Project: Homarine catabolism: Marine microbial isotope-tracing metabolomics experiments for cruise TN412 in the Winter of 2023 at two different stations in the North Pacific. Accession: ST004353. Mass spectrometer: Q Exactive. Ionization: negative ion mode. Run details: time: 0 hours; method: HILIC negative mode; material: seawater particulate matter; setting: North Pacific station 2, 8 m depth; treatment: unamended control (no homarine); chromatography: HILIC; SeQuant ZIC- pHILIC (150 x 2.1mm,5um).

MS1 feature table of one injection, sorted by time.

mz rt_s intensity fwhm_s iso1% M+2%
100.002 305 4.4e4 8 - -
122.035 306 4.6e5 10 - -
95.024 306 4.4e5 11 - -
135.067 306 4.2e5 10 - -
108.056 306 3.2e5 21 - -
175.062 306 3.1e5 24 - -
97.040 306 2.9e5 11 - -
108.019 306 2.9e5 11 - -
134.071 306 2.8e5 11 - -
116.024 306 2.2e5 26 - -
160.062 306 1.8e5 11 - -
225.089 306 1.8e5 9 - -
174.078 306 1.7e5 12 - -
94.040 306 1.6e5 9 - -
202.073 306 1.6e5 16 - -
213.089 306 1.5e5 54 - -
164.082 306 1.2e5 11 - -
188.094 306 1.1e5 10 - -
151.062 306 1.1e5 18 - -
113.035 306 1.1e5 14 - -
112.039 306 1.0e5 5 - -
140.046 306 1.0e5 16 - -
117.020 306 1.0e5 17 - -
147.030 306 9.0e4 13 - -
126.066 306 8.9e4 11 - -
196.062 306 8.9e4 20 - -
179.057 306 8.6e4 10 - -
115.039 306 8.5e4 40 - -
229.084 306 8.0e4 9 - -
139.050 306 7.8e4 10 - -
201.089 306 7.8e4 17 - -
119.048 306 7.5e4 11 - -
137.940 306 7.1e4 71 - -
154.061 306 6.9e4 16 - -
178.073 306 6.6e4 7 - -
197.083 306 6.2e4 10 - -
189.089 306 6.1e4 74 - -
131.043 306 5.7e4 16 - -
241.084 306 5.6e4 15 - -
188.082 306 5.3e4 8 - -
189.942 306 5.3e4 14 - -
223.074 306 5.3e4 26 - -
131.060 306 5.2e4 27 - -
96.019 306 5.2e4 9 - -
164.057 306 5.0e4 8 - -
126.030 306 4.8e4 9 - -
158.055 306 4.8e4 7 - -
257.116 306 4.7e4 12 - -
176.046 306 4.3e4 6 - -
215.069 306 4.2e4 39 - -
141.066 306 4.1e4 7 - -
189.078 307 2.2e5 11 - -
161.046 307 1.6e5 10 - -
94.029 307 1.3e5 15 - -
135.030 307 1.2e5 23 - -
149.082 307 9.8e4 8 - -
164.046 307 9.1e4 21 - -
72.992 307 7.5e4 22 - -
200.057 307 6.9e4 69 - -
115.050 307 6.5e4 14 - -
112.051 307 6.0e4 60 - -
103.029 307 5.8e4 13 - -
160.070 307 5.8e4 8 - -
168.077 307 4.9e4 8 - -
218.105 308 6.7e4 59 - -
184.007 308 6.0e4 17 - -
283.638 308 4.7e4 293 - -
117.928 308 4.5e4 33 - -
312.915 308 4.4e4 4 - -
188.057 308 1.2e5 10 - -
210.059 308 1.1e5 33 - -
288.072 308 5.1e4 19 - -
175.098 308 4.7e4 17 - -
115.014 308 4.4e4 7 - -
214.109 308 4.1e4 11 - -
198.078 309 2.2e5 23 - -
156.056 309 1.1e5 14 - -
201.078 309 1.1e5 9 - -
143.035 309 7.0e4 17 - -
137.054 309 5.8e4 5 - -
93.028 309 5.6e4 24 - -
172.051 309 5.5e4 6 - -
182.047 309 5.0e4 14 - -
180.077 309 4.5e4 27 - -
135.038 309 4.5e4 18 - -
165.077 310 1.6e5 17 - -
79.029 310 1.3e5 22 - -
205.073 310 6.4e4 12 - -
93.019 310 6.3e4 10 - -
107.060 310 5.5e4 19 - -
164.065 310 4.6e4 20 - -
187.098 310 4.5e4 19 - -
187.081 310 4.4e4 12 - -
135.050 311 6.2e4 27 - -
141.001 312 1.1e5 117 - -
124.059 312 4.9e4 17 - -
80.024 312 4.1e4 6 - -
357.062 313 7.7e4 27 - -
114.935 313 7.5e4 27 - -
146.024 313 4.2e4 5 - -
61.001 315 2.5e5 6 - -
68.024 315 4.6e4 8 - -
295.908 315 4.3e4 5 - -
252.100 317 4.4e4 13 - -
251.105 317 4.2e4 5 - -
100.003 318 4.8e4 25 - -
148.112 318 4.8e4 12 - -
137.071 318 4.5e4 8 - -
147.056 319 5.4e4 8 - -
178.026 320 8.6e4 17 - -
226.928 320 4.3e4 5 - -
93.000 321 3.1e5 15 - -
171.138 321 7.4e4 49 - -
74.990 322 7.0e4 16 - -
211.912 322 6.7e4 18 - -
61.017 323 2.6e5 12 - -
336.328 323 9.8e4 10 - -
239.140 324 6.3e4 16 - -
214.109 324 4.8e4 8 - -
112.039 326 5.6e4 6 - -
96.984 326 4.2e4 11 - -
473.283 327 6.4e4 51 - -
93.028 327 4.7e4 16 - -
146.024 327 4.1e4 14 - -
213.074 328 1.6e5 11 - -
114.935 328 7.2e4 4 - -
579.811 329 6.3e4 19 - -
61.017 330 3.6e5 17 - -
224.094 330 6.0e4 14 - -
122.054 330 5.6e4 10 - -
61.004 330 5.2e4 11 - -
91.021 330 1.9e5 104 - -
213.089 330 1.0e5 12 - -
61.027 330 7.0e4 9 - -
146.054 330 6.6e4 11 - -
119.035 330 6.4e4 11 - -
158.054 330 5.1e4 10 - -
178.073 330 5.1e4 5 - -
241.085 330 5.1e4 6 - -
61.036 331 7.3e4 24 - -
179.057 331 4.2e4 20 - -
73.028 332 2.6e5 245 - -
632.793 332 7.6e4 29 - -
112.051 333 4.0e4 15 - -
115.050 334 4.8e4 14 - -
73.016 334 4.5e4 15 - -
132.039 334 4.1e4 6 - -
337.906 336 4.9e4 45 - -
134.054 337 4.3e4 6 - -
145.970 338 4.7e4 6 - -
293.176 339 6.1e4 60 - -
149.054 340 4.4e4 8 - -
132.019 340 4.3e4 11 - -
379.882 341 5.4e4 13 - -
170.047 341 4.7e4 26 - -
223.073 341 4.2e4 14 - -
96.044 341 5.4e4 5 - -
207.066 342 6.9e4 23 - -
99.055 342 4.1e4 7 - -
61.017 343 2.2e5 7 - -
63.991 343 2.0e5 14 - -
61.002 343 2.0e5 7 - -
146.046 343 4.9e4 6 - -
250.037 344 4.5e4 5 - -
313.910 345 6.5e4 14 - -
419.874 345 5.1e4 7 - -
62.984 346 1.1e5 16 - -
172.070 346 6.1e4 25 - -
61.998 347 9.2e4 7 - -
154.087 347 7.8e4 18 - -
114.935 347 6.4e4 27 - -
273.918 347 5.0e4 8 - -
215.009 349 7.7e4 51 - -
169.051 349 7.6e4 7 - -
191.057 349 6.1e4 16 - -
131.060 350 4.4e4 34 - -
61.027 351 7.5e4 31 - -
226.924 351 5.2e4 16 - -
124.001 351 4.8e4 12 - -
212.131 351 4.1e4 22 - -
76.969 352 3.8e5 125 - -
203.093 352 1.0e5 12 - -
243.100 352 9.6e4 7 - -
230.105 352 9.4e4 6 - -
122.071 352 9.0e4 29 - -
189.089 352 7.3e4 12 - -
227.105 352 6.3e4 32 - -
96.044 352 4.8e4 29 - -
134.054 352 4.8e4 24 - -
87.008 352 4.5e4 36 - -
158.035 352 4.3e4 5 - -
251.105 352 4.2e4 21 - -
107.024 352 4.5e5 11 - -
186.078 352 4.2e5 9 9 -
61.001 352 4.0e5 121 - -
138.066 352 3.8e5 18 - -
97.040 352 3.3e5 5 - -
67.029 352 3.2e5 4 - -
149.046 352 3.2e5 4 - -
69.008 352 3.0e5 4 - -
121.040 352 2.8e5 6 - -
93.008 352 2.8e5 4 - -
108.019 352 2.8e5 4 - -
172.062 352 2.6e5 12 - -
99.019 352 2.0e5 12 - -
125.035 352 1.8e5 4 - -
152.046 352 1.8e5 5 - -
160.062 352 1.8e5 6 - -
148.062 352 1.7e5 4 - -
173.046 352 1.7e5 7 - -
187.062 352 1.7e5 7 - -
161.046 352 1.7e5 6 - -
146.035 352 1.7e5 7 - -
104.024 352 1.7e5 6 - -
123.067 352 1.6e5 4 - -
119.024 352 1.6e5 26 - -
184.062 352 1.6e5 6 - -
174.078 352 1.6e5 12 - -
98.035 352 1.5e5 4 - -
216.089 352 1.5e5 8 - -
191.093 352 1.5e5 5 - -
113.035 352 1.4e5 4 - -
135.030 352 1.3e5 5 - -
158.072 352 1.3e5 7 - -
93.045 352 1.3e5 5 - -
142.040 352 1.3e5 6 - -
213.089 352 1.3e5 10 - -
137.046 352 1.2e5 10 - -
123.019 352 1.1e5 8 - -
210.078 352 1.1e5 10 - -
228.089 352 1.1e5 6 - -
125.071 352 1.0e5 15 - -
237.089 352 9.8e4 11 - -
147.030 352 9.7e4 5 - -
196.062 352 9.6e4 9 - -
143.035 352 9.4e4 27 - -
119.035 352 9.3e4 14 - -
179.057 352 9.3e4 8 - -
201.089 352 9.3e4 10 - -
139.050 352 9.3e4 5 - -
138.030 352 9.0e4 20 - -
146.046 352 8.8e4 9 - -
201.078 352 8.6e4 15 - -
112.051 352 8.5e4 5 - -
134.046 352 8.3e4 16 - -
199.073 352 8.1e4 27 - -
146.054 352 8.1e4 13 - -
140.046 352 7.7e4 19 - -
85.040 352 7.7e4 26 - -
218.105 352 7.3e4 5 - -
154.061 352 6.8e4 8 - -
72.008 352 6.3e4 9 - -
123.030 352 5.9e4 6 - -
229.084 352 5.9e4 14 - -
187.098 352 5.8e4 7 - -
68.024 352 5.6e4 12 - -
110.024 352 5.5e4 8 - -
226.073 352 5.0e4 5 - -
61.017 354 3.1e5 10 - -
101.980 354 6.3e4 27 - -
473.283 354 5.3e4 55 - -
199.170 355 6.5e4 66 - -
311.169 355 5.4e4 6 - -
115.050 356 6.4e4 20 - -
93.028 356 6.2e4 18 - -
115.039 356 4.5e4 76 - -
93.033 357 3.5e5 102 - -
143.107 357 1.2e5 49 - -
114.935 357 5.1e4 4 - -
337.906 359 4.5e4 6 - -
238.128 360 4.9e4 42 - -
212.132 360 4.6e4 16 - -
107.049 360 4.5e4 11 - -
213.074 361 1.6e5 10 - -
242.105 361 5.1e4 14 - -
215.094 361 4.7e4 23 - -
139.062 361 4.4e4 15 - -
110.071 361 4.3e4 14 - -
116.024 362 2.1e5 9 - -
162.078 362 1.7e5 26 - -
137.035 362 1.4e5 7 - -
243.100 362 6.6e4 4 - -
185.046 362 6.4e4 8 - -
103.029 362 5.2e4 22 - -
255.100 362 5.2e4 14 - -
229.084 362 5.1e4 19 - -
147.056 362 4.8e4 15 - -
114.935 362 4.7e4 6 - -
252.100 362 4.4e4 21 - -
176.094 362 4.3e4 12 - -
158.054 362 4.1e4 22 - -
91.021 363 2.2e5 165 - -
224.094 363 6.7e4 5 - -
151.050 363 5.1e4 31 - -
266.116 363 4.8e4 9 - -
129.045 363 4.7e4 22 - -
178.073 363 4.4e4 22 - -
108.044 363 4.4e4 22 - -
76.003 363 5.6e4 18 - -
152.038 364 8.5e4 17 - -
200.057 364 6.9e4 30 - -
579.811 364 5.5e4 18 - -
665.780 364 5.2e4 25 - -
158.035 364 4.7e4 11 - -
112.039 368 7.9e4 9 - -
193.073 368 6.2e4 11 - -
178.062 368 5.1e4 18 - -
119.048 369 5.0e4 38 - -
272.922 369 4.1e4 41 - -
91.039 370 1.4e5 16 - -
166.062 370 6.7e4 19 - -
241.085 370 4.7e4 20 - -
632.793 370 4.5e4 6 - -
149.054 370 4.4e4 11 - -
151.070 370 4.0e4 8 - -
61.017 371 3.4e5 20 - -
80.916 371 4.3e4 26 - -
61.017 373 2.5e5 8 - -
211.912 373 6.7e4 24 - -
137.071 373 5.8e4 39 - -
216.025 373 5.1e4 22 - -
61.001 373 1.4e5 5 - -
214.080 373 1.3e5 38 - -
78.966 373 4.1e4 9 - -
114.935 374 5.8e4 12 - -
171.138 374 4.9e4 72 - -
213.089 375 8.5e4 16 - -
281.997 375 5.8e4 20 - -
146.046 375 5.1e4 16 - -
128.034 375 4.1e4 11 - -
239.140 376 5.5e4 64 - -
146.024 376 4.8e4 11 - -
61.027 377 5.7e4 14 - -
172.070 377 5.0e4 6 - -
172.007 378 5.3e4 18 - -
321.990 378 4.8e4 13 - -
76.003 378 4.2e4 5 - -
99.055 378 4.2e4 5 - -
82.029 379 4.4e5 4 - -
293.176 379 5.4e4 33 - -
72.008 379 4.7e4 21 - -
110.024 379 4.3e4 15 - -
93.028 379 4.2e4 18 - -
61.002 381 1.3e5 6 - -
61.036 381 6.6e4 28 - -
136.039 382 1.3e5 20 - -
95.979 384 1.7e5 109 - -
114.935 385 5.2e4 11 - -
148.112 385 4.8e4 31 - -
235.121 387 1.1e5 19 - -
237.089 389 4.8e4 8 - -
311.169 389 4.3e4 35 - -
228.925 389 4.2e4 5 - -
61.001 390 2.9e5 5 - -
665.780 390 6.3e4 37 - -
212.132 391 4.3e4 24 - -
215.010 392 7.2e4 51 - -
111.019 393 1.8e5 36 - -
141.030 394 4.1e4 14 - -
164.071 396 1.3e5 18 - -
559.815 396 6.1e4 16 - -
213.074 397 1.5e5 12 - -
685.777 398 4.0e4 10 - -
612.797 401 1.6e5 63 - -
115.050 401 4.1e4 12 - -
212.134 401 4.0e4 4 - -
61.004 402 6.1e4 19 - -
172.121 402 5.7e4 17 - -
105.045 403 4.4e5 31 - -
61.001 403 2.4e5 7 - -
122.035 403 2.2e5 17 - -
188.057 403 4.2e4 18 - -
139.050 403 4.2e4 24 - -
94.040 405 5.2e4 12 - -
367.882 407 2.1e5 70 - -
201.078 407 5.2e4 21 - -
137.046 407 5.1e4 18 - -
337.906 407 4.9e4 61 - -
146.054 407 4.5e4 17 - -
160.062 409 8.1e4 13 - -
76.987 410 2.1e5 5 - -
162.078 410 1.1e5 17 - -
151.062 410 5.4e4 17 - -
85.040 410 4.2e4 10 - -
61.036 411 5.2e4 24 - -
685.776 412 4.9e4 9 - -
79.956 413 6.8e4 20 - -
101.980 413 5.0e4 15 - -
579.811 414 4.4e4 43 - -
117.928 415 4.5e4 14 - -
61.017 416 2.9e5 13 - -
61.002 416 2.4e5 5 - -
114.935 416 4.8e4 17 - -
824.726 417 7.9e4 56 - -
632.793 417 5.5e4 36 - -
176.082 417 5.2e4 10 - -
401.871 417 4.6e4 14 - -
718.763 418 8.0e4 23 - -
199.170 419 4.2e4 26 - -
61.027 419 7.5e4 85 - -
